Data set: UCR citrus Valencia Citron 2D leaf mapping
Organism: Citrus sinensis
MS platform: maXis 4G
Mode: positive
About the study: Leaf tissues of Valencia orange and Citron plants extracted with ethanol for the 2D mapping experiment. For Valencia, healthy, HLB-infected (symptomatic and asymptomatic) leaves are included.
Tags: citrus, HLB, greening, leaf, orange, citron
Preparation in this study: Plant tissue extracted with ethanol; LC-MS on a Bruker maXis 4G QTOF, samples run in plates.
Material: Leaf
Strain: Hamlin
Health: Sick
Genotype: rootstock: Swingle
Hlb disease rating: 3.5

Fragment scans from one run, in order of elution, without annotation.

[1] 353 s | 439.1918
   ProductMz     Height %
     149.010           15
     152.122            9
     156.040           14
     178.050            8
     189.013           11
     237.064           24
     249.103            9
     266.959            8
     267.055            8
     277.133           15
     297.053            8
     311.027            9
     311.073           15
     332.875           10
     335.187            9
     355.858           11
     358.175           29
     358.669           11
     359.870            9
     364.886           11
     368.885            9
     380.977            8
     389.786            9
     394.277           12
     398.858            9
     419.179            8
     431.739            9
     439.190          100

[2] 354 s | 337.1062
   ProductMz     Height %
     133.095            5
     163.002            5
     217.075            7
     229.079            5
     232.943            7
     244.059            8
     249.080            7
     255.014            7
     261.864            8
     265.126            7
     267.045            7
     278.902            6
     281.072            9
     282.029            5
     287.078            5
     291.893            5
     294.098            5
     296.092            8
     298.066            5
     298.111            5
     298.943            6
     310.075           54
     312.895            7
     331.221            8
     334.086            5
     335.076            6
     335.219            6
     337.109          100

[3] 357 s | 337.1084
   ProductMz     Height %
     127.111           10
     184.032            9
     195.096            8
     212.922            8
     242.901           10
     243.069            8
     247.869            7
     249.914            9
     251.913           12
     268.985            7
     275.104            7
     276.902           11
     284.061            7
     290.983            8
     294.910           12
     295.922            9
     296.898            9
     301.025            7
     310.076            7
     310.965           11
     312.929            6
     315.106            9
     315.922            7
     322.120            7
     322.401            7
     329.406           10
     335.243            6
     337.108          100

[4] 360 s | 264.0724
   ProductMz     Height %
     107.046           13
     112.075           14
     131.967           17
     149.014           13
     155.019           19
     162.067           20
     165.053           16
     198.955           22
     203.031           42
     206.024           15
     211.034           16
     212.036           21
     217.008           19
     224.014           14
     225.738           19
     226.035           77
     230.026           17
     234.045           29
     235.038          100
     236.031           16
     242.050           22
     243.050           28
     244.033           24
     246.030           15
     246.967           16
     250.054           15
     253.066           69
     261.074           14

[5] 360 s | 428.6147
   ProductMz     Height %
     165.059            5
     169.008            8
     193.003            5
     228.960            9
     264.996            5
     274.967            8
     290.862            5
     301.074            6
     315.033            8
     324.031            7
     341.066           17
     349.019            5
     353.066            7
     359.077           15
     373.102            6
     374.106            6
     378.078            6
     387.050           25
     389.124           15
     395.078            6
     402.082           14
     403.080            8
     405.061            6
     417.006            6
     417.104          100
     417.164            6
     418.099           12
     418.711            7

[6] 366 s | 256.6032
   ProductMz     Height %
      98.977           14
     111.082           12
     150.918           16
     164.908           13
     169.046           13
     177.060           25
     198.918           22
     202.029           14
     205.047           37
     213.059           37
     216.933           16
     217.049           13
     226.064           13
     227.072           60
     228.079           13
     229.028           13
     229.052          100
     229.084           15
     230.916           13
     234.054           18
     234.936           19
     235.020           13
     240.171           15
     242.035           18
     243.063           13
     244.068           15
     252.953           26
     254.078           15

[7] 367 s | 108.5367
   ProductMz     Height %
      87.007           16
      95.508            9
      96.009           12
      98.513          100

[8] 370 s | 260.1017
   ProductMz     Height %
     161.067            8
     162.030            9
     170.069            9
     171.080           21
     172.053            8
     185.065            8
     189.057           23
     198.963            9
     203.036           12
     204.958            9
     205.052           16
     213.053           25
     216.969            9
     217.054           32
     217.099           13
     217.984            8
     226.061           19
     227.070           50
     229.051           93
     235.929           11
     243.062           18
     244.070           30
     248.942           18
     253.958           13
     254.957           21
     255.953           10
     256.894            9
     260.100          100

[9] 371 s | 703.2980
   ProductMz     Height %
     163.157            2
     468.185            3
     471.171            2
     484.176            3
     485.186            3
     499.194            3
     500.187            2
     513.177            3
     514.198            2
     525.243            2
     545.253            2
     555.184            5
     556.200            3
     573.199            2
     603.214            2
     630.226            2
     630.539            2
     631.249            4
     632.247            6
     657.246            4
     659.268            6
     674.201            2
     674.262            5
     675.260            4
     686.292            3
     700.357            2
     701.781            2
     703.296          100

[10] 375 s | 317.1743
   ProductMz     Height %
     116.931            3
     149.060           11
     151.037            2
     192.909            3
     204.938            2
     206.984            3
     212.916            3
     228.912            2
     232.932            4
     236.944            2
     241.069            3
     245.160            3
     257.103            4
     257.160            3
     258.163            4
     258.928            3
     260.910            5
     267.987            3
     275.912            2
     282.046            3
     285.072            3
     286.072            4
     287.092            7
     296.372            3
     307.125            3
     314.927            6
     315.140            2
     317.176          100

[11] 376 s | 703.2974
   ProductMz     Height %
     470.153            3
     482.164            6
     483.167            4
     484.163            5
     485.173            4
     497.182           23
     498.182            8
     499.196            5
     500.176            3
     515.188            6
     538.306            5
     556.204            3
     557.206            3
     558.209            4
     629.219            6
     630.235            3
     634.261            5
     644.257            3
     657.258           13
     658.263           17
     659.260            6
     660.241            3
     685.291            7
     687.278            3
     699.348            6
     700.358           24
     701.369            6
     703.300          100

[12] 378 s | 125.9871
   ProductMz     Height %
      84.961          100

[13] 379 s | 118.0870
   ProductMz     Height %
      96.536           23
     118.087          100

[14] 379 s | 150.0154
   ProductMz     Height %
      89.059           11
     104.010           10
     105.037            8
     107.048           11
     128.000            8
     128.020            9
     132.006            9
     146.027           12
     150.016          100

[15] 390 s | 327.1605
   ProductMz     Height %
      86.109           15
     136.010            9
     152.064           13
     167.084           13
     199.080           11
     213.058           18
     215.007           14
     228.078           20
     235.196           12
     239.067           13
     239.935           10
     241.053           10
     247.825            9
     259.095           18
     269.087           10
     272.919           10
     275.122           11
     281.992            9
     282.077           10
     285.117           15
     286.061           15
     297.107           29
     306.032           11
     307.102           15
     314.924           10
     315.075           13
     325.222           30
     327.163          100

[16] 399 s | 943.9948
   ProductMz     Height %
     205.044           14
     264.930            8
     321.044           10
     331.106            8
     335.262            8
     373.190            8
     410.807            9
     487.764            8
     502.775           10
     539.172            9
     575.264           12
     576.276           12
     578.897            8
     584.532           10
     586.767           10
     635.286           19
     646.787            8
     678.659            8
     697.005            8
     713.150            8
     721.806           10
     730.996            8
     739.420            8
     773.204           10
     840.012           13
     875.810            9
     892.401           11
     943.992          100

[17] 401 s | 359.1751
   ProductMz     Height %
     111.083            4
     131.004            9
     135.100            5
     149.016            6
     156.037           13
     163.155            6
     167.028            7
     191.017            6
     195.014            5
     200.768            6
     228.065            5
     265.942            5
     278.158            7
     293.066            6
     294.928            6
     295.730            6
     297.055            6
     298.079            8
     300.926            6
     311.069            9
     321.074            9
     322.087            5
     337.088            6
     337.850            6
     341.253            6
     343.066            6
     347.902            8
     359.173          100

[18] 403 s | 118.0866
   ProductMz     Height %
      78.983            6
     118.088          100

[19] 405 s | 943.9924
   ProductMz     Height %
      86.095           14
     216.144           13
     221.127           11
     278.218           12
     327.279           12
     353.156           13
     472.523           16
     479.315           14
     483.056           10
     575.220           13
     576.150           11
     587.014           18
     628.725           13
     649.606           10
     652.830           12
     661.970           13
     676.941           11
     679.180           10
     695.335           11
     695.744           13
     743.038           11
     771.639           15
     772.100           11
     773.943           13
     807.508           15
     831.169           10
     941.480           16
     943.985          100

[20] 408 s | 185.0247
   ProductMz     Height %
     113.964           26
     144.997           19
     156.095           19
     170.045          100
     174.974           41
     178.943           25
     179.048           32
     180.019           25
     182.060           39

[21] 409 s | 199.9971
   ProductMz     Height %
      93.067           14
     125.003           11
     148.975           12
     152.954            8
     155.070           13
     157.999           12
     158.971           21
     164.079           15
     167.036            6
     168.055           21
     168.972           16
     175.972           24
     176.014           20
     176.031           14
     176.957           17
     176.976           24
     177.981           12
     178.964            9
     183.075           10
     185.104           44
     185.976           11
     188.047           10
     190.047            8
     193.964            8
     194.061           11
     194.108           10
     194.849           10
     199.996          100

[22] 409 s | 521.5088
   ProductMz     Height %
     125.002            4
     135.120            3
     156.035            3
     173.023            3
     177.047            3
     184.075          100
     185.079           10
     337.279            6
     361.816            2
     378.847            3
     395.988            3
     396.853            3
     415.138            2
     420.159            3
     453.477            3
     458.368            3
     463.079            3
     468.867            3
     475.961            3
     498.149            3
     498.490           13
     501.211            2
     502.341            3
     507.294            2
     507.500           10
     508.011            7
     510.496            3
     513.296            2

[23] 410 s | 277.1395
   ProductMz     Height %
      92.054            2
     113.018            3
     115.017            3
     115.056            3
     126.024            2
     131.005            5
     147.032            4
     149.011            6
     156.037           23
     165.042            6
     167.025            7
     177.161            2
     182.973            2
     191.023            3
     203.031            3
     207.060            3
     212.074            4
     221.034            4
     229.048            2
     230.000           10
     233.035            2
     234.950            5
     251.107            2
     253.010            5
     254.954            3
     257.970            5
     275.282            3
     277.140          100

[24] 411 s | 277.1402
   ProductMz     Height %
      79.054            1
      81.069            1
      93.069            1
      97.028            1
     116.985            1
     121.104            2
     131.002            6
     147.003            1
     147.031            2
     149.013            6
     156.037           23
     157.043            1
     161.011            1
     167.027            3
     177.006            1
     191.024            2
     195.018            2
     203.024            1
     211.990            1
     217.047            1
     229.994            2
     231.099            1
     234.955            2
     235.953            1
     245.057            1
     252.969            2
     257.952            1
     277.140          100

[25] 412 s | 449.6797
   ProductMz     Height %
      77.029           10
      84.046           40
     130.051          100
     132.064           12
     153.127           10
     168.040           12
     172.127           12
     178.031           11
     184.999           11
     195.063           12
     209.110           14
     232.044           11
     241.072           10
     247.922           14
     252.113           11
     274.927           10
     289.117           11
     369.664           12
     381.153           11
     383.097           12
     388.888           11
     399.012           13
     411.109           14
     412.095           14
     432.206           11
     434.173           11
     442.189           13
     449.676           98

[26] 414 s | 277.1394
   ProductMz     Height %
     125.975            5
     136.994            6
     149.011           15
     149.096            5
     156.038           16
     167.026           11
     191.025            8
     196.983            6
     198.969            6
     205.043            5
     211.993            5
     212.044            5
     216.969           13
     224.997            6
     229.998           13
     234.953           19
     235.937            5
     236.929            6
     237.933            5
     239.939            6
     242.941            6
     245.035            6
     246.978            6
     253.014            8
     258.106            5
     261.225            5
     275.225            5
     277.140          100

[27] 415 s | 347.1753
   ProductMz     Height %
     131.002            7
     135.032            4
     142.844            5
     147.032            4
     149.012            3
     156.037           33
     165.040            5
     195.010            4
     217.041            3
     219.020            4
     219.050            8
     223.145            4
     237.057            9
     245.091            5
     255.039            4
     260.097            4
     266.144            4
     275.025            3
     283.048            3
     293.027            3
     297.908            6
     303.369            3
     311.058            8
     321.227            5
     327.075            5
     331.216            5
     331.389            5
     347.176          100

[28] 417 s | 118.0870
   ProductMz     Height %
     116.974            4
     117.106            6
     118.086          100
     118.134           11

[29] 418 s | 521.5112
   ProductMz     Height %
      86.101           12
     104.108           81
     125.000           28
     165.128            9
     181.018            8
     184.076          100
     186.071            8
     232.908            7
     283.091            7
     291.231            8
     349.903            8
     362.718           10
     369.143            6
     398.831            9
     411.434            7
     414.685            8
     419.975           11
     421.841            6
     423.175            8
     432.355            6
     451.466            8
     486.971            8
     498.494           21
     499.525            9
     500.501            9
     502.342            9
     507.478            9
     511.234           12

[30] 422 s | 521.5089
   ProductMz     Height %
      95.008           12
     177.058           11
     230.118           13
     235.076           12
     310.187           11
     331.855           12
     369.890           12
     386.880           13
     391.980           16
     433.939           12
     434.336           15
     444.994           12
     454.298           18
     460.487           15
     461.899           17
     465.315           17
     466.509           14
     470.825           19
     474.198           12
     478.866           15
     488.796           12
     497.014           12
     498.482           17
     500.489           20
     507.434           14
     507.495          100
     517.016           18
     518.695           15

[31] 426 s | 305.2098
   ProductMz     Height %
      97.103           12
     112.049           11
     176.894            9
     179.025            8
     195.036            7
     199.041            9
     230.929            9
     235.954           11
     239.918            9
     242.005            5
     245.074            5
     255.046            9
     263.165            6
     263.937           12
     265.031           12
     267.270           12
     281.131            7
     289.330            7
     291.362            7
     292.106            6
     302.088           10
     302.979            9
     303.154            9
     305.213          100

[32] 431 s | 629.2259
   ProductMz     Height %
     425.156            2
     439.141            4
     439.185            2
     440.140            2
     441.194            6
     453.171            4
     454.169            2
     467.165            3
     468.180            3
     469.183            6
     470.187            2
     481.157            2
     496.172            6
     497.179            2
     538.069            2
     541.210           10
     542.221            7
     543.215            3
     569.204           27
     570.204           15
     571.202            6
     572.196            4
     573.216            3
     584.201            2
     597.206            7
     598.195            2
     601.226            5
     629.226          100

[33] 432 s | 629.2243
   ProductMz     Height %
     365.261            5
     439.170            6
     440.146            5
     441.200            7
     454.161            5
     456.167            6
     467.168            7
     468.181           16
     469.186           11
     493.803            5
     499.161            5
     517.788            5
     541.169            9
     541.205           26
     542.210           12
     569.123            6
     569.202           91
     570.206           21
     571.217           10
     573.237            7
     574.233            5
     587.219            5
     597.227            5
     600.232            5
     601.230            9
     602.225            5
     603.225            5
     629.224          100

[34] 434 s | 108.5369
   ProductMz     Height %
      86.002           13
      97.509           10
      98.513          100
      98.553            9
      98.574            4
     105.501            8

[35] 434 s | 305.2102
   ProductMz     Height %
      81.065            7
     150.015            7
     173.062            4
     175.036            5
     192.006            5
     204.888            6
     223.049            6
     232.978            6
     248.943            5
     251.968            5
     258.083            8
     260.894            8
     263.142            6
     263.901            5
     269.070            9
     270.946            6
     272.887            5
     275.958           10
     278.927           10
     281.074           10
     281.765            4
     281.870            6
     283.842            3
     284.016            8
     284.852            7
     287.239            5
     290.083            9
     305.209          100

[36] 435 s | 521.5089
   ProductMz     Height %
     137.963           14
     186.981           12
     236.960           16
     237.025           12
     239.099           14
     263.083           12
     290.934           14
     301.898           17
     337.107           13
     357.381           15
     359.947           13
     396.864           28
     404.200           18
     404.847           14
     410.378           16
     434.933           15
     460.892           19
     471.322           14
     480.884           16
     484.677           14
     488.318           13
     498.498           38
     498.688           15
     507.499          100
     508.007           49
     510.012           14
     518.333           25
     519.259           15

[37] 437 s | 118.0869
   ProductMz     Height %
     115.501            8
     118.086          100

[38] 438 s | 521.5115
   ProductMz     Height %
     104.110           14
     105.111           14
     107.086           17
     126.954           12
     199.962           14
     217.972           12
     234.923           11
     273.702           15
     281.092           11
     308.087           11
     337.876           15
     358.891           18
     365.159           13
     368.864           13
     387.856           15
     407.027           19
     425.143           12
     451.474           14
     463.206           12
     492.492           21
     498.485           34
     498.985           12
     500.793           11
     507.496          100
     508.004           36
     518.323           21
     519.011           12
     519.257           16

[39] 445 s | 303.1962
   ProductMz     Height %
     132.140            7
     165.058            6
     175.140           10
     186.878            7
     207.056           13
     211.058            9
     218.036            8
     222.158            8
     246.989            9
     259.097           14
     263.047            7
     267.991           10
     269.919           14
     270.873            8
     278.931            9
     278.986            9
     280.941           12
     290.085           16
     298.002            7
     301.066           15
     301.141            9
     303.198          100

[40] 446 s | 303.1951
   ProductMz     Height %
     136.994            8
     140.985            9
     161.135            6
     168.111            6
     182.980           11
     208.006            4
     213.914            6
     219.067            8
     228.932            9
     229.055            8
     229.087            6
     233.908           13
     240.957            8
     244.964            5
     246.984            5
     253.145            6
     263.063           11
     277.948           10
     280.131           10
     283.078            4
     290.089            8
     295.916           11
     297.880           10
     301.217            8
     303.194          100

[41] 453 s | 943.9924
   ProductMz     Height %
     178.917           10
     186.912            8
     192.958           11
     355.889           11
     383.976           15
     395.956           15
     406.168           12
     527.856            9
     556.267            8
     621.257           10
     642.227            8
     682.716           12
     733.191            8
     751.829           10
     761.171           10
     773.714            9
     779.359           14
     794.749           10
     806.651           10
     820.842            9
     827.067            8
     832.204            8
     858.336           12
     859.498            9
     859.769            9
     865.095           12
     939.659            9
     943.994          100

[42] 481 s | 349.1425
   ProductMz     Height %
     124.092            9
     173.068           17
     185.097           10
     188.941           10
     193.041            9
     202.121            9
     243.167           15
     255.934           19
     280.928           20
     290.917           13
     294.097           13
     294.132           10
     300.925           13
     306.150            9
     307.910            6
     313.902           13
     316.944           15
     317.280           12
     324.923            9
     329.147           18
     330.410           10
     330.827           13
     335.377           15
     338.186           10
     349.145          100

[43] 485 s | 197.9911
   ProductMz     Height %
     101.059           11
     115.957           16
     131.977            7
     148.025            7
     150.002           11
     155.925            9
     156.962            8
     160.001            8
     166.962            7
     169.988            9
     174.972          100
     175.975            4
     192.987            5
     194.979            6
     196.036           11

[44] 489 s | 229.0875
   ProductMz     Height %
      81.070            4
     115.056            2
     129.068            2
     130.073            2
     132.051            2
     134.880            3
     143.089            3
     144.086            3
     145.922            3
     159.044            4
     167.091            2
     169.063            3
     174.065            3
     174.902            2
     175.040           11
     176.044            4
     181.956            4
     183.084            4
     187.042           11
     199.177            2
     205.110            3
     205.994            2
     208.038            3
     208.066            3
     211.079            2
     213.050            5
     214.058            4
     229.088          100

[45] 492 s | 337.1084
   ProductMz     Height %
     177.055           40
     206.961           58
     209.983           55
     229.074           36
     233.006           45
     243.915          100
     251.962           42
     294.896           35
     294.968           40
     299.904           33
     305.883           47
     309.893           42
     312.924           36
     314.118           42
     315.068           56
     323.961           60
     327.146           42
     330.924           40

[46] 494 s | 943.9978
   ProductMz     Height %
     115.048           13
     140.065            9
     162.134            9
     243.126           10
     284.096           10
     480.777           11
     496.312           11
     502.839           16
     538.743            9
     618.739            9
     628.267           15
     634.976           12
     652.654           12
     669.177            9
     678.007           10
     690.682           13
     698.663           10
     748.740           10
     752.831            9
     762.756           10
     786.863           11
     820.751           10
     841.822           13
     842.723           15
     860.672           13
     891.907           13
     910.063           10
     944.000          100

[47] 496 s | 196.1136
   ProductMz     Height %
      93.066           13
     105.068           13
     107.086            9
     121.100            8
     131.004            5
     133.044           10
     148.984           10
     149.020           15
     149.136           16
     156.959           14
     161.037           18
     167.026           18
     167.106           14
     168.030            9
     170.043           13
     172.014            8
     174.972           76
     179.048           10
     179.128            9
     179.146           11
     180.075           10
     184.060           17
     187.121           20
     192.986           20
     193.062           28
     196.112          100

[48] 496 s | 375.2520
   ProductMz     Height %
     139.072            7
     159.030            6
     201.916            9
     260.958           18
     273.895            9
     292.936            7
     301.950            7
     308.994            7
     313.068            5
     314.079            7
     316.895            7
     317.179           13
     326.923            5
     327.060            5
     330.107           11
     332.171            9
     339.926            7
     341.217            6
     341.356            7
     358.950            9
     372.794            8
     373.229            6
     375.255          100

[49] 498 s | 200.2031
   ProductMz     Height %
      85.105           10
     132.042            6
     135.964            7
     140.952            9
     156.960           12
     157.053           12
     175.969            8
     176.012            4
     176.046            8
     176.971            7
     178.979           10
     181.084            8
     181.957            7
     182.163           11
     188.034            7
     194.096           11
     194.982           11
     197.067            9
     200.203          100

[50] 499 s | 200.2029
   ProductMz     Height %
      84.960           12
     130.968            9
     161.014           11
     175.975            8
     176.981           26
     180.948           10
     181.988           10
     194.989            7
     200.205          100

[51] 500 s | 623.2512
   ProductMz     Height %
     125.990           10
     196.969           10
     199.122           10
     229.918           10
     286.077           10
     336.154           10
     414.928           11
     426.853           11
     436.341           11
     447.185           13
     461.212           11
     466.829           10
     471.227           12
     473.193           12
     474.180           13
     478.836           12
     501.228           14
     517.234           11
     526.772           11
     539.999           26
     545.219           28
     555.210           13
     564.247           15
     571.215           12
     605.243           46
     606.247           12
     620.444           22
     623.256          100
